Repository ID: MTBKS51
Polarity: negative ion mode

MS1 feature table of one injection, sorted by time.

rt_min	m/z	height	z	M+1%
18.66	498.755	6.1e0	-	-
18.67	183.014	1.2e1	-	-
18.67	118.993	1.0e1	-	-
18.67	128.933	4.5e0	-	-
18.67	715.657	4.1e0	-	-
18.67	212.842	3.0e0	-	-
18.67	247.807	2.0e0	-	-
18.67	700.621	2.0e0	-	-
18.68	164.897	7.1e0	-	-
18.68	363.791	6.1e0	-	-
18.68	136.916	6.1e0	-	-
18.68	318.807	5.1e0	-	-
18.68	407.785	3.0e0	-	-
18.69	190.881	8.1e0	-	-
18.69	118.948	4.1e0	-	-
18.70	334.788	1.3e1	-	-
18.70	502.764	6.1e0	-	-
18.70	586.683	5.1e0	-	-
18.70	134.866	5.0e0	-	-
18.70	375.805	3.0e0	-	-
18.71	134.990	1.6e1	-	-
18.71	162.893	1.4e1	-	-
18.71	194.910	5.1e0	-	-
18.71	610.654	2.0e0	-	-
18.71	217.864	2.7e1	-	-
18.71	174.959	3.0e0	-	-
18.71	219.836	2.0e0	-	-
18.72	218.872	2.4e1	-	-
18.72	116.931	1.6e1	-	-
18.72	117.935	7.7e0	-	-
18.73	162.986	1.5e1	-	-
18.73	101.947	9.1e0	-	-
18.73	379.797	8.1e0	-	-
18.73	171.877	6.1e0	-	-
18.73	148.902	4.1e0	-	-
18.73	510.729	3.0e0	-	-
18.74	156.895	1.2e1	-	-
18.74	508.706	4.1e0	-	-
18.76	183.017	1.9e1	-	-
18.76	128.928	4.1e0	-	-
18.76	118.943	3.8e0	-	-
18.76	323.805	2.0e0	-	-
18.77	160.897	1.2e1	-	-
18.77	250.838	5.1e0	-	-
18.77	600.739	3.0e0	-	-
18.80	158.892	9.1e0	-	-
18.80	161.903	6.6e0	-	-
18.80	215.862	3.0e0	-	-
18.81	189.927	3.0e0	-	-
18.82	334.794	1.2e1	-	-
18.83	101.944	1.5e1	-	-
18.83	150.913	8.1e0	-	-
18.83	229.030	5.1e0	-	-
18.83	264.863	4.1e0	-	-
18.84	115.919	4.0e0	-	-
18.84	219.829	3.0e0	-	-
18.85	344.863	4.1e0	-	-
18.85	563.695	2.0e0	-	-
18.86	128.934	7.1e0	-	-
18.86	328.826	3.0e0	-	-
18.87	145.936	1.2e1	-	-
18.87	104.933	4.1e0	-	-
18.87	425.789	2.0e0	-	-
18.87	161.899	7.7e0	-	-
18.87	175.885	4.1e0	-	-
18.88	134.873	4.1e0	-	-
18.89	496.717	7.1e0	-	-
18.89	115.923	5.0e0	-	-
18.89	151.931	3.0e0	-	-
18.89	427.792	3.0e0	-	-
18.90	162.984	1.9e1	-	-
18.90	183.017	1.7e1	-	-
18.90	118.994	1.2e1	-	-
18.90	161.894	1.1e1	-	-
18.90	104.926	5.1e0	-	-
18.90	252.827	3.0e0	-	-
18.91	352.859	1.5e1	-	-
18.91	156.894	1.1e1	-	-
18.91	119.000	7.1e0	-	-
18.91	347.802	3.0e0	-	-
18.92	148.906	4.1e0	-	-
18.92	144.957	3.0e0	-	-
18.93	263.870	2.1e1	-	-
18.93	453.786	7.8e0	-	-
18.93	134.987	1.0e1	-	-
18.93	602.674	3.0e0	-	-
18.94	178.972	8.1e0	-	-
18.95	150.918	6.6e0	-	-
18.95	416.807	4.1e0	-	-
18.96	190.929	3.0e1	-	-
18.96	206.977	2.4e1	-	-
18.96	145.932	2.1e1	-	-
18.96	217.865	1.8e1	-	-
18.96	159.897	1.2e1	-	-
18.97	100.936	8.0e0	-	-
18.97	180.907	7.1e0	-	-
18.97	100.956	5.1e0	-	-
18.97	145.896	3.0e0	-	-
18.97	540.737	2.0e0	-	-
18.98	134.992	1.6e1	-	-
